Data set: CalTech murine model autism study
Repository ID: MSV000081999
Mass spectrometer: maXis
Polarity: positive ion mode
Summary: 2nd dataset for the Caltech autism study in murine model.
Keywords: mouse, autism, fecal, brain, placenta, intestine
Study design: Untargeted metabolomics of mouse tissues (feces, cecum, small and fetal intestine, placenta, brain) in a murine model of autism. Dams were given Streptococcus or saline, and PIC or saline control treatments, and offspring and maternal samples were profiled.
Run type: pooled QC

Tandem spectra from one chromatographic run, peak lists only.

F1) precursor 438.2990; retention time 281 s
95.0863: 7
104.1054: 11
157.9533: 8
184.0679: 17
200.0465: 9
241.1854: 10
242.2816: 8
266.2868: 18
267.2881: 21
276.1652: 8
299.1325: 12
345.2589: 9
346.7973: 8
350.1781: 10
358.2331: 9
374.1708: 13
411.2753: 11
438.3024: 100

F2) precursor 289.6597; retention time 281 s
83.0873: 32
95.0851: 46
109.1027: 20
115.9610: 18
124.9942: 52
155.9666: 29
184.0754: 64
195.0699: 20
226.0316: 23
240.0992: 100
241.0549: 18
255.9516: 19
255.9978: 33
258.0904: 24
269.0345: 26
270.9778: 55
280.1270: 20
288.1346: 28

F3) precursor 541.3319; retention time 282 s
82.9398: 6
104.1059: 22
133.0366: 6
146.9830: 14
207.9931: 6
233.1702: 7
339.2888: 9
340.2882: 7
350.9701: 6
395.4370: 6
395.4846: 7
412.0921: 7
427.4445: 7
458.8300: 7
472.2887: 6
485.2655: 100
486.2753: 12
541.3279: 34

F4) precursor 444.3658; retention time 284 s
80.9488: 14
85.0285: 22
102.0682: 17
184.0721: 11
193.9925: 11
207.1688: 9
223.0143: 14
277.0085: 12
283.7543: 10
289.2157: 14
319.0406: 11
323.9835: 10
335.1957: 9
356.8961: 12
367.2921: 11
385.9444: 10
442.2610: 21
444.3711: 100

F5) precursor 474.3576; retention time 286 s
85.0289: 13
144.0995: 13
164.1084: 15
197.0605: 10
203.1577: 12
255.0658: 14
260.8865: 14
338.9688: 10
342.3095: 12
349.1082: 18
408.9833: 12
410.7299: 12
412.2556: 14
433.9044: 11
455.3494: 15
460.7544: 17
472.2835: 14
474.3631: 100

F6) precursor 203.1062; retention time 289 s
87.0396: 53
101.0167: 46
121.0638: 19
122.0518: 68
136.9714: 26
144.9936: 23
161.0940: 100
176.0167: 28
178.9707: 23
187.1150: 30
191.1015: 95

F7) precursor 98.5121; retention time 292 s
87.0006: 29
90.9467: 13
96.0091: 100

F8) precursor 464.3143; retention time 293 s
81.0740: 12
122.0254: 9
142.0274: 11
149.1307: 10
235.0078: 8
251.1420: 9
292.2983: 35
292.7078: 9
310.2879: 10
310.3139: 9
311.3183: 11
384.2247: 8
384.7243: 10
390.2910: 10
399.2397: 9
407.2111: 20
446.2979: 21
464.3199: 100

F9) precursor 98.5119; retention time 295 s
74.9374: 17
86.0059: 36
87.0029: 100
96.0067: 15
96.0271: 19
96.0529: 22

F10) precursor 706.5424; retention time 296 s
84.0795: 3
125.0016: 3
137.1373: 3
184.0727: 100
186.0795: 5
295.9620: 3
423.0782: 3
488.7784: 3
598.3860: 3
613.2755: 3
614.8834: 3
615.4983: 3
679.0739: 3
703.5787: 3
703.9469: 3
704.5240: 4
704.5775: 4
706.5476: 18

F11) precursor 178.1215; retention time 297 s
115.9612: 5
116.9864: 8
119.0512: 23
121.0624: 4
134.9722: 11
135.0185: 11
155.9428: 9
160.0756: 9
171.9502: 15
178.1230: 100

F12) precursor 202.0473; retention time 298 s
80.9475: 6
96.9204: 7
116.9863: 5
127.0172: 7
132.9643: 9
135.0023: 8
154.9911: 6
164.9275: 5
170.9610: 4
176.0011: 8
177.9556: 11
177.9795: 16
178.9527: 6
180.9964: 7
186.1062: 6
195.9637: 8
202.0477: 100

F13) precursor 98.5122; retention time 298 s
77.9995: 36
87.0048: 100
97.0085: 20

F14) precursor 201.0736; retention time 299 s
98.9738: 21
116.9883: 19
120.0569: 15
124.0033: 21
145.0406: 13
158.0556: 16
158.9716: 17
158.9999: 16
162.0070: 14
166.0717: 12
176.9688: 12
177.9517: 16
177.9818: 61
191.1095: 19
195.0184: 11
195.9730: 18
197.0363: 10
201.0713: 100

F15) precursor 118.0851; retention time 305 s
90.9041: 6
100.0091: 6
118.0865: 100

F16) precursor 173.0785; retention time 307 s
108.9111: 6
132.8907: 3
149.9394: 14
153.9663: 7
155.9733: 10
161.0686: 7
167.9558: 6
173.0775: 100

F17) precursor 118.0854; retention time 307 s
87.0067: 7
94.0319: 8
99.9766: 7
118.0860: 100

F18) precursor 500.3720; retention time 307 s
79.0528: 6
85.0287: 10
121.0628: 7
121.0992: 6
122.1033: 6
125.0346: 6
133.0909: 8
144.1022: 11
171.0102: 6
184.0660: 7
267.2780: 11
287.1291: 6
341.3030: 13
355.2981: 8
464.0060: 7
481.3700: 8
498.4070: 13
500.3728: 100

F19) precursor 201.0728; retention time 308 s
97.9909: 55
114.9708: 26
115.9660: 46
131.9715: 30
136.0632: 43
136.9528: 29
159.9779: 25
172.9762: 29
177.9806: 68
193.1218: 41
195.0182: 33
195.9872: 39
201.0728: 100

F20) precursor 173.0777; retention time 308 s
126.9633: 5
131.9733: 7
132.9345: 5
149.9422: 23
153.9755: 4
167.0608: 11
167.9848: 7
173.0786: 100

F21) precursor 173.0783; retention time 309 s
114.0963: 8
126.9612: 6
128.1023: 5
149.9379: 16
150.9676: 7
151.0698: 5
154.9686: 7
155.9833: 4
161.1075: 7
167.9549: 7
173.0784: 100

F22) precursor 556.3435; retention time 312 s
131.0841: 20
139.9529: 9
143.0868: 10
171.1134: 16
173.0187: 9
198.0459: 10
206.2460: 8
214.9926: 8
376.9081: 9
414.9379: 10
415.3225: 28
416.3223: 22
484.9760: 10
492.9279: 12
509.4488: 8
538.3275: 12
553.2936: 15
556.3391: 100

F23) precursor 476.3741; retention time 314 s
85.0275: 10
95.0833: 7
98.0661: 4
121.1022: 4
135.1201: 4
147.0822: 4
175.0934: 3
195.1195: 4
214.2658: 3
227.2285: 4
250.0925: 3
253.1442: 3
305.2367: 4
333.2856: 4
429.8884: 3
471.0877: 4
473.3841: 4
476.3758: 100

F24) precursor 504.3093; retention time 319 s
80.0543: 6
195.0007: 11
205.0592: 4
293.0984: 4
323.2729: 6
330.1399: 5
331.2208: 5
341.3035: 17
361.2862: 5
381.3032: 6
392.7502: 5
443.2511: 16
461.2649: 74
462.2430: 5
462.2725: 5
463.2710: 9
501.3010: 5
504.3076: 100

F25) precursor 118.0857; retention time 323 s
98.9745: 6
118.0864: 100

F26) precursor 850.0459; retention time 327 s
175.9950: 8
184.0766: 8
214.1222: 8
245.9348: 8
341.2982: 15
420.4560: 7
465.2336: 7
523.9592: 8
529.3000: 8
568.8098: 7
685.3049: 7
719.3489: 8
808.0010: 100
846.3525: 8
846.4245: 7
847.4643: 13
848.0507: 7
850.0547: 46

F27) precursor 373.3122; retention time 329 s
88.0383: 7
95.0833: 8
96.9215: 6
98.9878: 6
135.8302: 7
222.9918: 6
253.1368: 6
253.2024: 6
270.2206: 6
305.1928: 7
310.2125: 6
313.1444: 6
331.2081: 9
348.7289: 7
354.6919: 9
355.2544: 7
359.2768: 8
373.3107: 100

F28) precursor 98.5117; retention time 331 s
86.0063: 24
87.0036: 100
96.0080: 50

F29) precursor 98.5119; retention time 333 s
79.0191: 11
86.0063: 14
87.0023: 100
89.9505: 7
96.0095: 33

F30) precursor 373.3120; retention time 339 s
80.9486: 6
86.0976: 6
133.0586: 8
157.0269: 9
184.9425: 9
215.0209: 7
235.9335: 6
280.0872: 9
283.2735: 5
300.7102: 6
303.0613: 6
331.2015: 5
331.6705: 5
347.1644: 6
359.7840: 6
371.1923: 7
371.2642: 5
373.3124: 100

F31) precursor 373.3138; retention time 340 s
99.0584: 8
122.0327: 9
181.1268: 9
201.1319: 11
202.1650: 8
226.1914: 9
278.1621: 9
303.1868: 12
311.1792: 8
313.1831: 9
313.2900: 12
331.2101: 8
334.8670: 11
343.7639: 9
355.3058: 9
371.2482: 8
371.3243: 9
373.3185: 100

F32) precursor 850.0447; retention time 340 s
86.0951: 7
138.0570: 7
306.1398: 7
312.1611: 7
371.1496: 7
478.3288: 6
490.9425: 6
545.7870: 6
548.1918: 7
557.7389: 8
563.9844: 6
646.8495: 6
664.1320: 9
675.9886: 10
723.8038: 7
808.0001: 100
808.9993: 13
848.0306: 6

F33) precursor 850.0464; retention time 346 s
123.0812: 13
184.0746: 16
200.8596: 11
214.1576: 15
249.9109: 12
299.9332: 12
328.9202: 12
391.2133: 13
431.9377: 13
453.8034: 11
543.9523: 15
583.9738: 14
655.9832: 13
762.8647: 14
808.0027: 100
809.0012: 20
848.5335: 12
850.0507: 24

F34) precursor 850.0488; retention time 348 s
163.0146: 12
183.1471: 9
184.0726: 13
246.9285: 10
269.0349: 9
472.9436: 10
476.2669: 9
505.5532: 11
675.9839: 15
688.4413: 12
708.7520: 11
807.9965: 100
809.0073: 19
810.0082: 11
816.4575: 10
829.5279: 9
840.4843: 10
848.5306: 11

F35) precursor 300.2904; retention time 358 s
99.1145: 20
109.1048: 14
110.0661: 13
114.0357: 10
163.0279: 8
164.0316: 10
165.1319: 25
198.2159: 9
199.0056: 11
199.0913: 9
211.0290: 14
211.1282: 11
246.2215: 11
256.9093: 10
257.2413: 13
272.0408: 17
292.1861: 11
300.2864: 100

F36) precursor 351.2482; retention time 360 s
134.8765: 8
135.1156: 7
141.0110: 9
152.1524: 10
181.1358: 5
185.0126: 8
193.1128: 11
203.0624: 7
204.9082: 6
208.9410: 11
224.0608: 9
264.2748: 6
327.8682: 5
331.2192: 9
331.2972: 7
333.2891: 10
349.1910: 14
351.2505: 100

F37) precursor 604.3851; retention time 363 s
87.0472: 6
121.0637: 11
133.1093: 4
145.0558: 4
161.0970: 10
163.0740: 26
164.0865: 5
177.1288: 100
178.1300: 18
207.1028: 34
208.1044: 7
219.1367: 14
263.1663: 41
264.1698: 15
293.0710: 5
475.2354: 5
531.2989: 23
604.3888: 61

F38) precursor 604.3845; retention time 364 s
87.0452: 12
121.0644: 12
161.1015: 12
162.0945: 8
163.0734: 15
177.1278: 88
178.1310: 19
207.1006: 52
219.1357: 13
220.1398: 12
230.0921: 9
263.1658: 80
264.1663: 18
441.2059: 8
475.2368: 21
476.2352: 15
531.3138: 14
604.3886: 100

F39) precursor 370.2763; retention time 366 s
95.0855: 17
109.1010: 12
120.0124: 10
135.9664: 10
162.9973: 10
199.0531: 10
216.0868: 9
232.0597: 13
263.0122: 9
266.0984: 10
268.2558: 10
268.9235: 9
281.2199: 11
282.2319: 10
303.1925: 17
305.1971: 14
359.7799: 10
370.2751: 100

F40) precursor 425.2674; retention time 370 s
126.0226: 6
129.0677: 6
187.0343: 6
201.1189: 8
243.0886: 6
295.1497: 5
311.2897: 5
314.6999: 5
323.6655: 8
361.2108: 15
367.1943: 6
378.8925: 5
386.9009: 5
390.7412: 6
416.7329: 6
423.0111: 5
423.1538: 5
425.2652: 100

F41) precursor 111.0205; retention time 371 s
78.0003: 8
79.0201: 10
83.0683: 6
87.0048: 44
88.0052: 17
88.0218: 11
96.0089: 31
97.0116: 100
98.0070: 7
98.9186: 4
99.0138: 37
99.9459: 6
105.0036: 6
105.0158: 6
106.0152: 50
107.0125: 12
108.0210: 7
109.0176: 16

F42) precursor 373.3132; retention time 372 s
85.0630: 7
86.0946: 8
123.1134: 6
167.0872: 9
176.1502: 11
197.1710: 8
209.9248: 7
243.2103: 6
303.1834: 6
313.2018: 5
331.2180: 22
331.3040: 9
350.9415: 9
353.8042: 7
367.2307: 7
371.1620: 8
371.2800: 45
373.3093: 100

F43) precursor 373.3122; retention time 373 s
88.0379: 10
117.0749: 12
121.0301: 12
125.9965: 11
132.0909: 10
161.1026: 12
206.9979: 18
235.2369: 13
287.2358: 14
303.1886: 10
310.0329: 11
312.1925: 10
315.2064: 14
321.1903: 10
331.2127: 10
371.2770: 22
371.3097: 16
373.3152: 100

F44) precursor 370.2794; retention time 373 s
95.0893: 8
121.0215: 9
121.0349: 8
121.1024: 8
142.0275: 8
182.9279: 10
209.0808: 8
211.1470: 10
231.9693: 9
235.0863: 12
260.9571: 8
266.2883: 13
270.8862: 10
288.8594: 10
301.0533: 8
331.2969: 8
336.8517: 9
370.2757: 100

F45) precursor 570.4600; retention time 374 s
133.0857: 38
177.1137: 18
191.9432: 11
195.0325: 16
202.8445: 14
260.0031: 16
311.0363: 11
327.2117: 12
350.7865: 13
371.2318: 44
397.2205: 12
419.2501: 14
444.2232: 13
447.3582: 15
500.2931: 13
509.7992: 13
568.8810: 13
570.4567: 100

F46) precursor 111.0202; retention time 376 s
87.0049: 85
88.0054: 10
96.0091: 100
97.0109: 20
98.0102: 9
99.0129: 20
100.0099: 20
105.0151: 9
106.0149: 79
109.0184: 17

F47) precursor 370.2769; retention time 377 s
83.0787: 10
85.0976: 12
86.0937: 14
132.9875: 12
158.9914: 11
168.0600: 10
227.1305: 9
266.2772: 18
268.2643: 12
291.2329: 11
307.9348: 10
312.8405: 10
313.2055: 10
324.2723: 11
326.3849: 16
333.2298: 16
342.9780: 17
370.2777: 100

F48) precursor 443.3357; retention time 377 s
116.0716: 7
133.1004: 9
149.0555: 6
175.0303: 7
197.1697: 9
205.0869: 10
219.9577: 7
241.1820: 10
272.1431: 12
273.1457: 7
279.1294: 7
284.2657: 6
305.9843: 6
315.2806: 6
331.2127: 7
349.1951: 6
375.1698: 9
443.3376: 100

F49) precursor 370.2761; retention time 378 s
86.0961: 10
95.0872: 16
103.0232: 13
147.0856: 13
153.1205: 15
154.1703: 12
160.0428: 14
163.0163: 14
198.9673: 11
210.9339: 17
211.1455: 9
223.0898: 14
263.2304: 9
310.9190: 11
320.8387: 12
323.0810: 14
346.8769: 10
370.2783: 100

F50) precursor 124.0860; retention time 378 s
109.0359: 12
113.9627: 15
115.9658: 11
116.9626: 10
124.0885: 100

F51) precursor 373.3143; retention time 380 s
75.0283: 14
86.0977: 10
95.0832: 11
121.0312: 9
124.0386: 9
125.0832: 8
131.0913: 8
147.1180: 9
158.9935: 8
165.0358: 8
215.8821: 9
226.9386: 9
262.0645: 8
266.8914: 8
303.1761: 13
329.0209: 11
360.2806: 9
373.3142: 100

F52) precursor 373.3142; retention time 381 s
95.0143: 11
153.0310: 11
155.1448: 10
162.1353: 12
162.9610: 11
191.0919: 18
233.1313: 16
241.8968: 10
259.1055: 11
285.1753: 18
311.9071: 11
331.2185: 17
337.1693: 11
359.7417: 11
368.0020: 12
368.7585: 11
371.6985: 14
373.3156: 100

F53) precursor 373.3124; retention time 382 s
80.9467: 5
93.0699: 6
121.0306: 7
121.0721: 6
131.0952: 13
152.9837: 7
158.1345: 8
160.0887: 5
267.0990: 7
303.1852: 9
317.3322: 7
329.8669: 6
331.2271: 8
333.8725: 8
352.9461: 6
368.7867: 9
371.0596: 6
373.3134: 100

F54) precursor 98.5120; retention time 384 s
87.0046: 100
90.9393: 27
96.0099: 91
96.9655: 31
97.0109: 60

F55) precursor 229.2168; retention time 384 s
85.0983: 7
89.0607: 26
103.0785: 17
115.0619: 10
115.9626: 9
116.9694: 9
121.0991: 16
142.9868: 5
176.0261: 10
183.0169: 9
184.0182: 7
190.9534: 5
224.0531: 10
229.2133: 100

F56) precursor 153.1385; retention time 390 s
111.9684: 13
148.0235: 7
153.1384: 100

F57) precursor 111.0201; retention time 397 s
77.9993: 12
79.0173: 9
79.9974: 8
82.9376: 8
87.0032: 58
88.0044: 36
90.9498: 7
95.0534: 7
96.0095: 71
97.0097: 100
97.0291: 16
98.0028: 7
99.0118: 41
105.0140: 21
106.0147: 100
108.0176: 10
108.9341: 12
109.0169: 42

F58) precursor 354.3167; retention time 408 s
75.0260: 17
77.0036: 35
95.0172: 33
97.1041: 13
117.0742: 25
122.0331: 13
131.0920: 28
169.0389: 13
311.1890: 21
313.1844: 13
313.3126: 15
329.1594: 13
331.3011: 91
332.2860: 14
332.3089: 15
332.9025: 15
349.3073: 16
354.3154: 100

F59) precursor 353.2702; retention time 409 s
75.0253: 6
79.0243: 6
93.0421: 8
113.0760: 8
121.0659: 6
142.9503: 6
173.0827: 6
185.0508: 7
213.0517: 6
288.8748: 8
313.2859: 16
329.1599: 17
329.1984: 6
330.1595: 10
331.2993: 22
349.3198: 11
351.2074: 7
353.2672: 100

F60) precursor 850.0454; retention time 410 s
84.0462: 12
146.9813: 11
184.0891: 12
209.0224: 13
288.9286: 13
295.1947: 14
353.2684: 17
357.9384: 24
453.9348: 11
471.9666: 14
503.2794: 13
539.6694: 13
543.9600: 11
675.9826: 28
726.0486: 12
807.9959: 100
832.4752: 21
850.0526: 28
